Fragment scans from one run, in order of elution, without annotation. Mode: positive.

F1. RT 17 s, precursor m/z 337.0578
strong (>30%): 132.0022 146.0165 175.0437 178.0070 189.0614 203.0739 204.0246 279.0522 337.0555
medium (5-30%): 116.9919 120.0001 135.9695 138.0537 158.0216 164.0237 191.0786 217.0503 221.0167 221.0469 233.0441 235.0591 261.0421

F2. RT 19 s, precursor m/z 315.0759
strong (>30%): 315.0757
medium (5-30%): 182.0397 239.0600 257.0711
weak (<5%): 105.0352 124.0324 132.0639 136.0390 149.0600 154.0098 160.0580 166.0679 183.0404 184.0464 190.9609 211.0654 213.0394 225.0802 231.0541 253.0734 258.0760 289.0536

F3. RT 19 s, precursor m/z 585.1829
strong (>30%): 160.0582 293.0942
medium (5-30%): 132.0641 161.0611 247.0881 294.0981
weak (<5%): 114.0559

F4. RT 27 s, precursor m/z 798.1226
strong (>30%): 160.0747
medium (5-30%): 161.0789 177.1028 622.0245
weak (<5%): 142.0659 315.0722 353.0240 623.0313

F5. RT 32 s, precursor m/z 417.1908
strong (>30%): 158.0899 167.0801 175.1166 417.1915
medium (5-30%): 104.0519 115.0921 122.0583 159.0974 166.1478 174.0724 195.0724 197.0783 215.0840 232.1343 242.1069 243.0822 278.8763 289.1306 315.9013 327.1586 337.1947 367.1215

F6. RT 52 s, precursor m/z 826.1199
strong (>30%): 622.0288
medium (5-30%): 188.0701 205.0961 623.0305
weak (<5%): 146.0596 189.0722

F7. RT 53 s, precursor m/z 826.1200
strong (>30%): 188.0694 622.0283
medium (5-30%): 205.0960 623.0314
weak (<5%): 146.0601 189.0743 540.0107 624.0353

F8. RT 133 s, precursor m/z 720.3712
strong (>30%): 720.3683
medium (5-30%): 157.1341 158.0930 185.1252 351.2334 390.6522 394.8741 397.2015 401.1706 409.9813 622.0225
weak (<5%): 115.0896 143.0780 268.1670 306.1664 326.1682 369.2139 415.2126 421.0286 459.1218 493.5977 504.8655

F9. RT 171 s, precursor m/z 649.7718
strong (>30%): 136.0758 159.0737 175.1182 187.0700 231.0592 251.1043 302.0974 346.0881 460.2468 564.6252 564.9583 565.2939 607.6362 608.3101 645.9835 646.3137
medium (5-30%): 185.0576 203.0680 217.0811 284.0854 486.2667 523.7871

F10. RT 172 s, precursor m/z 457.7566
strong (>30%): 442.2402
medium (5-30%): 84.0474 113.0211 138.0892 157.1099 182.1262 183.1104 186.1330 197.1009 228.1320 229.1188 231.1492 299.2135 310.1895 327.2161 344.2374 370.2603 421.2063 422.2006 425.2114 443.2438 444.2451

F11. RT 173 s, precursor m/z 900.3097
strong (>30%): 246.1553 860.3311 860.8357 861.3374 874.4282
medium (5-30%): 136.0740 175.1165 187.0701 247.1569 302.0995 361.1829 417.1272 552.1913 561.3005 695.2173 824.2570 849.3407 849.8407 850.3525 861.8389 862.3410 875.4312

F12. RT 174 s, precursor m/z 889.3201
strong (>30%): 246.1546 417.1261 849.3430 849.8466 874.4269 875.4301
medium (5-30%): 136.0742 159.0765 187.0709 231.0565 279.0951 302.0947 346.0839 361.1802 437.7135 552.1918 561.2958 580.1848 695.2134 824.2500 850.3464 876.4333

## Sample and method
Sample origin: Mus musculus
Instrument: impact
Study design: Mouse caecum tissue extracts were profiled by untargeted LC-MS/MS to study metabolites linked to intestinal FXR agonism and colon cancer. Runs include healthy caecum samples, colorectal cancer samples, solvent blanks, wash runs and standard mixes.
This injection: method: C18 RP-UHPLC, Bruker Maxis Impact, positive ESI; material: caecum tissue; extract: methanol-water (1:1); health: colorectal cancer
Study: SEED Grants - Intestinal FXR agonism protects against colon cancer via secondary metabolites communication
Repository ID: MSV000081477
